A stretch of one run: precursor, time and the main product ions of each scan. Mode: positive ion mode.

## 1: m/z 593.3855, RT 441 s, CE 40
      peak_mz    norm. int.
      65.9275             5
      65.9348             3
     112.8959            16
     114.8930             7
     139.9153             3
     213.8970             3
     213.9379             3
     303.0793             6
     413.1270             3
     523.5046             2
     535.3443             8
     593.3852           100

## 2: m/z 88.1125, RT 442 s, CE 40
      peak_mz    norm. int.
      53.0027             1
      55.0548             1
      70.0656             2
      72.0448             3
      88.1123           100

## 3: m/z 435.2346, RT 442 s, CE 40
      peak_mz    norm. int.
      69.9722             1
      80.9484             1
      94.0494             1
      98.9160             1
     112.8956             2
     114.8926             3
     116.8912             1
     209.1345             1
     435.2330           100

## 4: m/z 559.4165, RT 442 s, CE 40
      peak_mz    norm. int.
      96.0564            12
      96.9218             5
     104.1068             4
     112.8956             7
     114.8921             3
     138.8401             3
     139.9136             3
     163.0728            16
     177.0880           100
     178.0900             4
     179.1035            72
     179.1381             5
     180.1069             4
     191.1041             4
     193.1194            84
     193.1585             6
     194.1208             4
     195.1354             3
     209.1503            10
     216.1031             3
     221.1501             3
     303.0444             4
     309.2024            63
     310.2017             7
     325.2334             7
     367.2434             6
     441.3171            47
     442.3163             8

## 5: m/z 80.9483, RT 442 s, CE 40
      peak_mz    norm. int.
      53.0030             2
      53.0392            21
      55.0553             2
      65.0391             3
      66.0474             2
      79.0546            61
      80.9482           100

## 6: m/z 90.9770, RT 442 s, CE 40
      peak_mz    norm. int.
      65.0390           100

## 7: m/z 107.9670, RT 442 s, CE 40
      peak_mz    norm. int.
      67.0546           100
      81.0701            32
      93.0573            15

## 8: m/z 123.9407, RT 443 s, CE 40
      peak_mz    norm. int.
      61.1531            77
      61.1837            77
      81.0708           100

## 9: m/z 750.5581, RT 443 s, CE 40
      peak_mz    norm. int.
      88.1123           100
      89.1163             3
     361.2739             3
     387.2886             5

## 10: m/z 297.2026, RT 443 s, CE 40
      peak_mz    norm. int.
      55.0547             4
      57.0704             7
      71.0855             4
      73.0646             3
      81.0703             3
      89.0596             4
      95.0857             4
      96.0557             4
      96.9219            44
      98.0723             3
     111.0658             3
     112.8958             6
     123.9404             4
     138.0761            10
     139.1116             3
     153.0876             3
     165.0885            29
     167.1034            68
     168.1057             5
     177.0885             4
     179.1028            10
     181.0813             4
     181.1190           100
     182.1215             7
     237.1465             5
     239.1620             5
     256.2618            14
     297.2033            41

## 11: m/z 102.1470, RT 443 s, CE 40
      peak_mz    norm. int.
      58.0657             2
      60.0449             3
      60.0812           100
      61.0846             3
      74.0968             4

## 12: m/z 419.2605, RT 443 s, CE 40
      peak_mz    norm. int.
     418.9947             1
     419.2603           100
     419.4646             1

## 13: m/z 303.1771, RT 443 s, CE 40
      peak_mz    norm. int.
      91.0542             1
     112.8959             1
     303.1770           100

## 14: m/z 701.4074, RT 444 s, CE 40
      peak_mz    norm. int.
      78.0808            10
     112.8953            41
     114.8928            25
     177.0889            16
     184.0732            20
     303.0575            20
     701.4077           100

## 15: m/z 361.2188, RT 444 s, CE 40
      peak_mz    norm. int.
     361.2183           100
     361.3863             1
     361.4311             1

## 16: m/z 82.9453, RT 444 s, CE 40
      peak_mz    norm. int.
      53.0028             3
      53.0392             4
      55.0548           100
      56.0501             3
      82.9453            40

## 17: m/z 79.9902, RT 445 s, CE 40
      peak_mz    norm. int.
      53.0392           100

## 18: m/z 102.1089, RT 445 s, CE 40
      peak_mz    norm. int.
      58.0656             3
      60.0451             3
      60.0812           100
      61.0845             3
      74.0967             4

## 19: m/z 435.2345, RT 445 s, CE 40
      peak_mz    norm. int.
      96.9222             1
      98.9192             1
     112.8959             5
     114.8919             2
     209.1332             1
     210.1360             1
     435.2331           100

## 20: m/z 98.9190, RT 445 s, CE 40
      peak_mz    norm. int.
      58.0656            17
      59.0312            12
      98.9194           100

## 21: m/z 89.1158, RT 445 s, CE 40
      peak_mz    norm. int.
      68.0121             5
      72.0448            82
      72.0814             8
      86.9072             4
      89.1160           100

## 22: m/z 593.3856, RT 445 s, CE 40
      peak_mz    norm. int.
      65.9275             4
      65.9346             3
      96.9218             4
     112.8956            19
     114.8931             8
     127.1406             2
     139.9151             4
     161.8466             2
     212.1781             7
     231.2255             2
     287.0691             2
     303.0521            10
     535.3411             7
     593.3861           100

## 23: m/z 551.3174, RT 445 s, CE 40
      peak_mz    norm. int.
      57.0704            15
      96.9225             4
     112.8960            34
     114.8941            20
     132.8815             4
     139.9161            10
     145.9116             3
     238.9829             5
     302.7430             4
     327.0775            34
     328.0861             5
     383.1386            16
     439.2029            10
     485.1247             5
     495.2673            23
     496.2656             5
     497.2672             4
     505.1438             4
     551.3243           100

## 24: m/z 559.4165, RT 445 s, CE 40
      peak_mz    norm. int.
      96.0565            11
      96.9224             9
      98.9210             3
     104.1077             5
     112.8958            12
     114.8939             6
     131.9424             3
     139.9154             5
     163.0722            15
     177.0528             5
     177.0878           100
     178.0904             4
     179.1035            69
     191.1021             3
     193.1195            76
     194.1210             5
     209.1531             8
     216.0916             5
     303.0325             4
     309.2026            63
     310.2054             5
     325.2379             7
     367.2439             5
     441.3188            54
     442.3162            10

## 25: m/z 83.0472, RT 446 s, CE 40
      peak_mz    norm. int.
      53.0027             7
      53.0390             4
      55.0548           100
      56.0499             5
      56.0576             4
      83.0490            15

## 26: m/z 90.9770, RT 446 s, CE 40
      peak_mz    norm. int.
      59.3121            15
      65.0391           100

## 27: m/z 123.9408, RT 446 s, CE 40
      peak_mz    norm. int.
      69.0340            63
      81.0704           100
      85.0272            74
     111.0217            57

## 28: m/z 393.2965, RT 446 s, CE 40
      peak_mz    norm. int.
      96.9217             3
      98.9191             3
     112.8967             5
     114.8928             6
     134.0961            24
     252.8605             2
     316.0988             2
     322.2540             3
     393.3001           100

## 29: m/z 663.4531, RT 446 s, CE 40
      peak_mz    norm. int.
      57.0704            42
      91.0553             5
      96.9215             2
     112.8956            14
     114.8932             5
     139.9146             3
     147.1169             5
     153.0708             4
     233.0367             4
     251.0461            17
     259.2911             2
     307.1120             2
     327.0775           100
     328.0806            16
     383.0265             3
     383.1396            69
     384.1438            10
     408.0259             2
     439.2030            57
     440.2043             8
     495.2650            33
     496.2664             8
     551.3274            36
     552.3229             9
     571.8538             2
     607.3910            31
     608.3901             7
     663.4506             8

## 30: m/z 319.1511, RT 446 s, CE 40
      peak_mz    norm. int.
      82.9452             2
      88.0763             3
      96.9221             2
     112.8959            13
     114.8935             3
     116.8891             2
     174.9428             2
     256.2623             3
     303.0704             2
     319.1510           100

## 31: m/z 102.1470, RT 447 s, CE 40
      peak_mz    norm. int.
      58.0655             3
      60.0451             3
      60.0812           100
      61.0845             3
      74.0968             4

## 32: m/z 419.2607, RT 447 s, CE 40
      peak_mz    norm. int.
     418.9943             1
     419.2606           100
     419.4644             1

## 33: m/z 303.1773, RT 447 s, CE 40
      peak_mz    norm. int.
     112.8960             1
     303.1772           100

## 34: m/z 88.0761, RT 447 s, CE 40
      peak_mz    norm. int.
      55.0548             7
      70.0656            15
      72.0449            22
      88.0762           100

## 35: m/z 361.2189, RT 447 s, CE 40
      peak_mz    norm. int.
     361.2184           100
     361.3867             1
     361.4308             1

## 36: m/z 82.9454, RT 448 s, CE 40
      peak_mz    norm. int.
      53.0028             5
      53.0394             4
      55.0548           100
      56.0503             4
      71.0296             3
      82.9453            18

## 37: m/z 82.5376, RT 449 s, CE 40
      peak_mz    norm. int.
      53.0030             3
      53.0393             3
      55.0548           100
      62.0244             9
      71.0296            26
      72.0285             4
      80.0581             4

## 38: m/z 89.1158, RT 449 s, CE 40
      peak_mz    norm. int.
      72.0449           100
      72.0811             8
      73.0482             4
      89.1160            50

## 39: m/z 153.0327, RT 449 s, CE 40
      peak_mz    norm. int.
      67.0549             3
      69.0706             3
      70.9801            55
      79.0545             2
      84.0116            48
      88.9904            28
      91.0545             4
      93.0706             3
      95.0860             3
      97.0650             2
     102.0220            40
     107.0007            10
     107.0487             2
     109.1007             3
     111.0660             3
     112.0061            40
     118.0653            15
     119.0725            17
     120.0332             5
     129.0203             3
     130.0167           100
     131.0207             2
     135.1166             3
     148.0273             7
     153.0337             3

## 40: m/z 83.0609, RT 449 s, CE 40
      peak_mz    norm. int.
      53.0028             7
      53.0391             2
      55.0548           100
      56.0500             3
      56.0583             4
      62.0243            23
      63.0231             3
      71.0296            58
      72.0283            11
      83.0606             3

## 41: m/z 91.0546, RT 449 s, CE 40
      peak_mz    norm. int.
      65.0391            17
      73.0471             3
      91.0545           100

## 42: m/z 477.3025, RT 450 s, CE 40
      peak_mz    norm. int.
      53.0302             3
      53.0366             2
      86.0968             1
     477.3023           100

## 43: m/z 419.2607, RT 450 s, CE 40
      peak_mz    norm. int.
     418.9924             1
     419.2604           100

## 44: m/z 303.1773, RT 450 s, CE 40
      peak_mz    norm. int.
      85.0141             2
      91.0548             1
      97.0137             1
      99.0299             2
     103.0242             2
     115.0239             2
     117.0399             5
     118.0407             1
     133.0348             1
     135.0505             1
     141.0393             1
     143.0552             1
     147.0496             1
     159.0498             1
     161.0656             3
     185.0661             1
     187.0809             2
     200.9734             1
     201.0962             1
     203.0773             1
     205.0916             2
     218.9831             1
     219.1071             1
     237.9714             1
     243.1081             1
     245.1228             4
     246.1262             1
     303.1751           100

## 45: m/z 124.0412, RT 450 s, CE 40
      peak_mz    norm. int.
      82.0141            14
      83.0154            64
      84.0117            73
     100.0243            21
     101.0255           100
     102.0221           100
     107.0851             6
     117.0394             8
     119.0362            18
     120.0321            18
     124.0392            21

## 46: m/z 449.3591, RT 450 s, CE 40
      peak_mz    norm. int.
      86.0968             1
      86.9933             1
     177.0893             1
     208.9564             1
     247.8296             1
     303.0240             1
     303.0946             1
     305.2372             1
     320.2387             1
     321.2372             1
     322.2577             3
     323.0247             1
     323.2515             2
     324.2565             1
     324.7943             1
     337.2352             1
     340.2670             2
     341.2585             2
     363.2611             1
     367.2420             4
     385.2562             2
     386.2643             1
     426.2068             1
     427.1957             3
     449.3592           100

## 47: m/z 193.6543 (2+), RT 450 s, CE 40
      peak_mz    norm. int.
      55.0548            13
      57.0706             4
      69.0705             8
     107.5685             4
     111.0094             6
     112.0069             6
     114.5761            11
     117.9909             3
     121.5838            13
     128.0198             4
     128.5919             4
     129.0206            13
     130.0170            13
     130.5890             5
     152.6294             4
     161.1262             8
     161.6319            14
     162.1334             5
     163.0396             4
     170.0670             5
     170.1323             6
     170.6381           100
     171.1395            31
     171.6380            15
     179.6434            28
     180.1452            10
     180.6453             4
     210.9535             6

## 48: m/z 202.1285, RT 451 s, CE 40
      peak_mz    norm. int.
      58.9983            13
      59.9547             8
      60.9511            28
      76.9644            12
      77.9650            18
      78.9615            59
      82.0141             7
      96.9718             9
      99.0293             9
      99.9799             8
     100.0237             8
     100.9811            19
     101.9772            57
     117.0397            15
     117.9904            15
     118.9916            34
     119.0552             9
     119.9875           100
     137.0015            10
     137.9980            30
     138.0226             8
     139.0185            22
     143.0033            10
     156.0363            13
     157.0291            18
     157.0708             8
     162.0346            17
     180.0452            13

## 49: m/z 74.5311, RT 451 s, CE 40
      peak_mz    norm. int.
      56.0501            49
      61.6385             8
      62.5252            35
      63.0232            28
      71.0297            11
      71.5302            84
      72.0284           100

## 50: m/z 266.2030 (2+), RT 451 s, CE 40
      peak_mz    norm. int.
      55.0547             5
      57.0705             5
      68.9826            13
      69.0704             6
      81.0702             4
      83.0859             5
      86.9931            13
      95.0857             4
      97.1014             4
     105.0035             4
     110.0089            11
     128.0192            12
     147.0501             6
     164.9020             5
     182.9129            19
     182.9559             5
     200.9230           100
     201.9240            19
     218.9339             9
     223.9389            46
     224.9406             9
     225.0964             6
     241.9495             4
     242.9701            46
     243.1062             8
     243.9711            10
     247.2414             4
     260.9816             7

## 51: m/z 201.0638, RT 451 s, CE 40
      peak_mz    norm. int.
      58.9539            28
      58.9984             3
      59.9547             3
      76.9643            60
      77.9651             6
      82.0141             3
      94.9748            10
      99.0294             3
      99.9801            61
     100.0233             2
     100.9811             7
     117.0398             5
     117.9905           100
     118.9918            13
     119.0557             3
     136.0008            26
     137.0012             4
     137.0217            23
     138.0231             3
     141.0063            10
     155.0318            16
     156.0355             4
     157.0705             3
     159.0167             4
     160.0376            17
     161.0387             3
     178.0477            11

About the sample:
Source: Homo sapiens
Mass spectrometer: Thermo Orbitrap Exploris 120
Preparation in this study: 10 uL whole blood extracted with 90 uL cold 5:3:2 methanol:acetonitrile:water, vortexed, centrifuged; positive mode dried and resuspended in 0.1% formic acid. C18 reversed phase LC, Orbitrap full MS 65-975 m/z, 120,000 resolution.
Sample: material: whole blood; method: positive ion mode, C18; chromatography: Reversed phase; ACQUITY UPLC BEH C18 (100 x 2.1mm,1.7um)
Study: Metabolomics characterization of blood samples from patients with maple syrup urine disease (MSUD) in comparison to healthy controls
